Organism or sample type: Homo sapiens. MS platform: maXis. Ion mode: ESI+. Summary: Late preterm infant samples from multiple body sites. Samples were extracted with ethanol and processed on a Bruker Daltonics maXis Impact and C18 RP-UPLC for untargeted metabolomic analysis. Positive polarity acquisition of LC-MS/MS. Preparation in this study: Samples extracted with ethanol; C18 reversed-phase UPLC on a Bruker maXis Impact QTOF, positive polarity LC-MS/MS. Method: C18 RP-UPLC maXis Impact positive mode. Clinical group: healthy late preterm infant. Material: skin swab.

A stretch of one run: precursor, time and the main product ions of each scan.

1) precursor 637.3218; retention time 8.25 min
147.121:0.064 | 337.033:0.191 | 393.097:0.350 | 469.132:0.054 | 525.194:0.301 | 526.198:0.091 | 581.258:1.000 | 582.261:0.301 | 583.266:0.070 | 637.322:0.402

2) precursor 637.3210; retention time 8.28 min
147.121:0.073 | 337.034:0.277 | 393.097:0.414 | 394.099:0.071 | 525.193:0.335 | 526.198:0.086 | 581.257:1.000 | 582.260:0.333 | 583.266:0.063 | 637.320:0.388

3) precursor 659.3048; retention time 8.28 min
583.263:0.031 | 601.334:0.026 | 656.465:0.020 | 657.471:0.168 | 659.303:1.000

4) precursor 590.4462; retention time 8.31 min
108.087:0.247 | 117.095:0.602 | 143.041:0.239 | 175.137:0.420 | 227.096:0.226 | 323.156:0.224 | 379.221:1.000 | 397.232:0.843 | 533.263:0.580 | 587.422:0.453

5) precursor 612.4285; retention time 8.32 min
117.095:0.015 | 180.994:0.019 | 269.145:0.021 | 283.271:0.024 | 315.110:0.032 | 561.252:0.025 | 609.354:0.017 | 609.430:0.025 | 610.440:0.013 | 612.429:1.000

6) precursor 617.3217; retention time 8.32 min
259.040:0.130 | 269.147:0.205 | 315.106:0.305 | 476.006:0.131 | 477.999:0.216 | 540.019:0.539 | 558.031:0.222 | 561.258:0.147 | 613.936:0.146 | 617.322:1.000

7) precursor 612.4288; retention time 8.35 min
117.094:0.015 | 133.088:0.011 | 269.144:0.010 | 283.268:0.010 | 315.103:0.015 | 561.267:0.012 | 609.345:0.020 | 609.424:0.016 | 610.371:0.010 | 612.428:1.000

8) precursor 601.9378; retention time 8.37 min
117.093:0.238 | 179.072:0.327 | 259.042:0.421 | 315.106:1.000 | 365.146:0.294 | 471.187:0.245 | 499.258:0.291 | 505.349:0.219 | 527.252:0.491 | 545.263:0.434

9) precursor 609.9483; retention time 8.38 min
175.139:0.503 | 389.262:0.503 | 447.302:0.577 | 505.345:0.500 | 563.385:0.405 | 606.462:0.393 | 606.917:0.399 | 607.353:0.482 | 607.430:1.000 | 608.430:0.387

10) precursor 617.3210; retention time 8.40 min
259.042:0.119 | 269.142:0.305 | 315.104:0.272 | 389.179:0.178 | 476.000:0.141 | 478.002:0.283 | 540.019:0.723 | 558.030:0.319 | 613.933:0.155 | 617.321:1.000

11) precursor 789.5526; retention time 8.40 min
337.112:0.039 | 365.147:0.034 | 445.243:0.027 | 475.325:0.018 | 551.338:0.081 | 552.360:0.024 | 785.553:0.016 | 786.539:0.019 | 787.516:0.024 | 789.551:1.000

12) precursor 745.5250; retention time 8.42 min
309.286:0.009 | 310.291:0.015 | 365.150:0.010 | 742.494:0.009 | 743.489:0.020 | 745.524:1.000

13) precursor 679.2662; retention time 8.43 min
309.288:0.353 | 310.292:0.086 | 337.113:0.469 | 338.116:0.117 | 365.146:1.000 | 366.149:0.283 | 367.154:0.041 | 676.495:0.039 | 677.416:0.031 | 677.484:0.039

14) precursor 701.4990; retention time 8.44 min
133.090:0.006 | 155.106:0.006 | 310.297:0.017 | 311.294:0.007 | 365.147:0.015 | 698.481:0.011 | 699.476:0.013 | 699.516:0.008 | 701.497:1.000

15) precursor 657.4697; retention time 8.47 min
310.292:0.021 | 337.110:0.014 | 553.356:0.014 | 611.420:0.019 | 654.464:0.011 | 655.394:0.011 | 655.469:0.021 | 657.470:1.000

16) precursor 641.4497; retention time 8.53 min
117.095:0.014 | 325.210:0.087 | 326.214:0.018 | 337.114:0.062 | 338.115:0.012 | 447.307:0.011 | 638.445:0.015 | 639.386:0.023 | 639.440:0.023 | 641.448:1.000

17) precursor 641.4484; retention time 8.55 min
117.094:0.019 | 175.139:0.013 | 305.165:0.010 | 325.206:0.050 | 326.208:0.009 | 337.113:0.025 | 389.270:0.010 | 639.399:0.018 | 639.899:0.010 | 641.448:1.000

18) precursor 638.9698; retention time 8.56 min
117.093:0.390 | 175.137:0.395 | 309.285:0.213 | 325.206:0.895 | 337.110:1.000 | 338.117:0.212 | 447.304:0.355 | 505.345:0.208 | 563.388:0.188 | 635.471:0.194

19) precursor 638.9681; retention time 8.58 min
117.093:0.231 | 175.133:0.248 | 309.286:0.322 | 325.203:1.000 | 326.211:0.256 | 337.113:0.806 | 338.119:0.379 | 389.262:0.381 | 621.430:0.303 | 637.400:0.322

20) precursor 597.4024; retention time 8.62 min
87.045:0.040 | 99.084:0.042 | 261.140:0.081 | 574.400:0.051 | 574.907:0.078 | 595.333:0.052 | 595.384:0.080 | 597.404:1.000

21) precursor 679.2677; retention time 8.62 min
337.113:0.475 | 338.114:0.087 | 365.145:1.000 | 366.149:0.223 | 676.501:0.023 | 677.459:0.116

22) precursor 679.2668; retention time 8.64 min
337.112:0.559 | 338.117:0.090 | 365.064:0.032 | 365.145:1.000 | 366.148:0.187 | 676.469:0.027 | 676.516:0.023 | 677.393:0.029 | 677.459:0.206

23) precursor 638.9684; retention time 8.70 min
115.079:0.402 | 199.137:0.121 | 233.176:0.117 | 325.206:0.925 | 326.210:0.270 | 337.112:1.000 | 447.309:0.149 | 621.438:0.130 | 635.463:0.176

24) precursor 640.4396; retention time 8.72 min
115.077:0.037 | 325.204:0.284 | 326.206:0.035 | 337.114:0.190 | 338.118:0.032 | 637.372:0.026 | 637.404:0.043 | 638.371:0.027 | 638.418:0.024 | 640.439:1.000

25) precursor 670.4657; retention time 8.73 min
117.093:0.031 | 325.205:0.025 | 365.143:0.054 | 505.343:0.015 | 667.422:0.040 | 667.526:0.055 | 668.417:0.029 | 668.466:0.015 | 668.533:0.015 | 670.470:1.000

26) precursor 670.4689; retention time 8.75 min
117.094:0.019 | 325.207:0.017 | 365.145:0.016 | 447.300:0.011 | 621.438:0.011 | 667.400:0.023 | 667.458:0.014 | 667.529:0.026 | 668.531:0.011 | 670.469:1.000

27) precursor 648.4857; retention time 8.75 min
87.046:0.037 | 108.089:0.055 | 115.077:0.037 | 117.093:0.133 | 157.126:0.059 | 175.136:0.088 | 233.180:0.063 | 337.112:1.000 | 338.113:0.135 | 645.499:0.069

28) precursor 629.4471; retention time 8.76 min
115.078:0.140 | 157.129:0.030 | 337.115:0.032 | 387.242:0.054 | 445.281:0.047 | 603.416:0.064 | 626.423:1.000 | 626.926:0.726 | 627.430:0.288 | 627.925:0.074

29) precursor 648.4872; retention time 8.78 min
87.046:0.060 | 99.082:0.069 | 108.088:0.143 | 115.078:0.068 | 117.093:0.131 | 137.109:0.071 | 157.127:0.083 | 175.136:0.130 | 337.112:1.000 | 338.116:0.123

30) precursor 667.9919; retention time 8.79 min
117.093:1.000 | 175.138:0.487 | 325.207:0.493 | 365.147:0.736 | 389.253:0.469 | 447.301:0.645 | 505.349:0.434 | 563.392:0.458 | 665.476:0.430 | 665.502:0.473

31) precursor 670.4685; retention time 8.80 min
117.093:0.013 | 325.208:0.009 | 365.146:0.014 | 389.262:0.008 | 407.211:0.019 | 447.304:0.018 | 621.428:0.008 | 667.421:0.008 | 667.520:0.010 | 670.469:1.000

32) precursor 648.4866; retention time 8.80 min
87.045:0.056 | 108.087:0.150 | 115.076:0.069 | 117.092:0.157 | 157.128:0.109 | 175.136:0.115 | 233.178:0.069 | 337.113:1.000 | 338.117:0.171 | 645.502:0.078

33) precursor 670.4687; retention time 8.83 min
117.092:0.010 | 157.107:0.011 | 389.261:0.014 | 407.213:0.031 | 447.304:0.016 | 505.355:0.010 | 563.389:0.015 | 621.434:0.009 | 667.432:0.014 | 670.468:1.000

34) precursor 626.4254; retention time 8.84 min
479.005:0.026 | 541.023:0.065 | 542.022:0.027 | 559.030:0.031 | 622.035:0.038 | 622.941:0.032 | 623.044:1.000 | 623.390:0.034 | 624.044:0.251 | 626.422:0.219

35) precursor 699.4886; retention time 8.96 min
117.092:0.013 | 157.107:0.012 | 175.138:0.009 | 233.180:0.008 | 447.301:0.012 | 459.331:0.008 | 505.345:0.015 | 563.389:0.011 | 621.426:0.007 | 699.488:1.000

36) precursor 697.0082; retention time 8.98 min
117.092:0.879 | 157.104:0.462 | 175.135:0.566 | 389.256:1.000 | 459.333:0.594 | 505.343:0.681 | 563.390:0.541 | 621.429:0.627 | 622.433:0.501 | 679.462:0.750

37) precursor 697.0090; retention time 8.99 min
117.093:0.943 | 157.108:0.713 | 175.136:0.696 | 389.256:0.764 | 447.305:1.000 | 459.333:0.551 | 505.344:0.675 | 563.384:0.572 | 621.418:0.485 | 695.482:0.475

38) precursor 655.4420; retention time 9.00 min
115.078:0.038 | 337.111:0.355 | 338.115:0.298 | 339.123:0.051 | 445.292:0.034 | 632.435:0.053 | 632.928:0.035 | 653.389:0.024 | 653.453:0.040 | 655.443:1.000

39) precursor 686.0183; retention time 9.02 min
115.077:0.471 | 117.092:1.000 | 175.137:0.731 | 331.217:0.424 | 389.260:0.831 | 447.302:0.894 | 505.346:0.764 | 563.387:0.692 | 621.429:0.617 | 679.472:0.560

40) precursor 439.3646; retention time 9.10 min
95.087:0.061 | 121.103:0.048 | 137.134:0.040 | 149.097:0.046 | 175.152:0.056 | 233.188:0.040 | 301.221:0.065 | 421.354:0.046 | 437.347:0.061 | 439.365:1.000

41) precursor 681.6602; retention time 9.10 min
337.111:0.542 | 338.115:0.108 | 364.364:0.096 | 365.143:1.000 | 366.147:0.244 | 381.392:0.410 | 382.394:0.093 | 645.639:0.410 | 646.647:0.243 | 679.416:0.078

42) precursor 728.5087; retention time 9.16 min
117.093:0.015 | 447.301:0.018 | 505.337:0.014 | 563.384:0.022 | 621.424:0.015 | 725.506:0.062 | 725.842:0.069 | 726.175:0.054 | 726.510:0.024 | 728.509:1.000

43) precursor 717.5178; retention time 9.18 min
117.092:0.830 | 175.136:0.621 | 331.216:0.385 | 389.257:0.916 | 447.301:0.956 | 448.304:0.328 | 505.344:1.000 | 563.385:0.753 | 621.429:0.570 | 679.470:0.509

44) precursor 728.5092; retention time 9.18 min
117.091:0.018 | 175.138:0.017 | 389.261:0.012 | 447.299:0.012 | 505.344:0.012 | 725.505:0.040 | 725.841:0.046 | 726.176:0.038 | 726.515:0.012 | 728.509:1.000

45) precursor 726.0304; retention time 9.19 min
117.091:0.487 | 175.135:0.522 | 186.127:0.540 | 389.257:0.610 | 447.299:0.553 | 505.346:0.802 | 621.427:0.418 | 723.404:1.000 | 724.410:0.446 | 724.476:0.475

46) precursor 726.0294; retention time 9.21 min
117.092:0.435 | 157.106:0.409 | 337.108:0.559 | 389.259:0.607 | 447.295:0.765 | 505.342:0.715 | 563.382:0.449 | 621.431:0.469 | 723.401:1.000 | 724.410:0.538

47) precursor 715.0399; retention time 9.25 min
115.077:1.000 | 117.093:0.592 | 175.136:0.577 | 387.242:0.387 | 389.259:0.538 | 447.302:0.786 | 505.342:0.572 | 563.389:0.538 | 621.428:0.464 | 679.469:0.487

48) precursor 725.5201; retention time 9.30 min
117.094:0.166 | 337.109:0.188 | 389.258:0.166 | 438.296:0.115 | 447.297:0.153 | 505.343:0.150 | 667.341:0.143 | 668.346:0.133 | 679.469:0.118 | 723.404:1.000

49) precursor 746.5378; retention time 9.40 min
117.092:0.985 | 175.136:0.736 | 233.178:0.398 | 389.257:0.900 | 447.299:1.000 | 505.343:0.800 | 563.384:0.761 | 621.426:0.588 | 679.468:0.516 | 737.512:0.461

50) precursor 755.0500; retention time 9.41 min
117.092:0.578 | 175.135:0.646 | 186.127:0.676 | 389.257:0.929 | 447.299:0.853 | 505.345:0.974 | 563.388:1.000 | 621.428:0.850 | 679.470:0.603 | 737.519:0.642

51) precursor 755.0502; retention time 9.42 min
117.090:0.675 | 157.106:0.548 | 175.136:1.000 | 186.128:0.708 | 389.257:0.877 | 447.298:0.883 | 505.338:0.982 | 563.384:0.969 | 621.432:0.659 | 679.473:0.576

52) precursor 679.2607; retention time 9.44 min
337.111:0.353 | 338.114:0.099 | 365.143:1.000 | 366.146:0.158 | 367.151:0.029 | 381.383:0.021 | 677.463:0.057

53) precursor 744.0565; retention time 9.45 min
115.077:0.637 | 117.092:0.658 | 175.136:0.495 | 389.257:0.746 | 445.284:0.427 | 447.300:0.699 | 505.345:0.638 | 563.384:0.508 | 621.430:0.483 | 742.506:1.000

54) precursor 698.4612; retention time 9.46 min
87.047:0.061 | 101.059:0.065 | 175.136:0.071 | 384.331:0.077 | 401.364:0.063 | 457.273:0.041 | 675.462:0.044 | 675.962:0.056 | 695.548:0.059 | 698.461:1.000

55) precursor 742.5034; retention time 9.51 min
115.078:0.070 | 117.092:0.056 | 175.137:0.046 | 387.239:0.046 | 389.256:0.045 | 447.302:0.070 | 505.338:0.060 | 563.384:0.059 | 621.428:0.048 | 742.503:1.000

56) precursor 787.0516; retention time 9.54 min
117.092:0.011 | 175.134:0.015 | 389.256:0.015 | 447.305:0.016 | 563.387:0.012 | 621.429:0.016 | 679.469:0.011 | 737.511:0.012 | 785.539:0.043 | 787.052:1.000

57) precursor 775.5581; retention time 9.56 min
117.092:0.961 | 175.136:0.735 | 233.177:0.423 | 389.258:0.973 | 447.299:1.000 | 505.341:0.902 | 563.385:0.866 | 621.425:0.605 | 679.469:0.574 | 737.511:0.496

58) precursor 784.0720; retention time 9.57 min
117.092:0.872 | 175.136:0.540 | 186.126:0.403 | 331.216:0.441 | 389.255:0.810 | 447.297:1.000 | 505.343:0.945 | 563.384:0.940 | 621.425:0.739 | 679.469:0.464

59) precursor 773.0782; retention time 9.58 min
117.092:0.806 | 175.136:0.609 | 233.180:0.349 | 389.257:0.827 | 447.299:1.000 | 505.341:0.840 | 563.386:0.757 | 621.425:0.646 | 679.468:0.655 | 737.510:0.439

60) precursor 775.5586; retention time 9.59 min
117.092:0.842 | 157.106:0.403 | 175.136:0.636 | 389.257:0.955 | 447.299:1.000 | 505.341:0.858 | 563.382:0.699 | 621.426:0.685 | 679.469:0.595 | 737.511:0.460
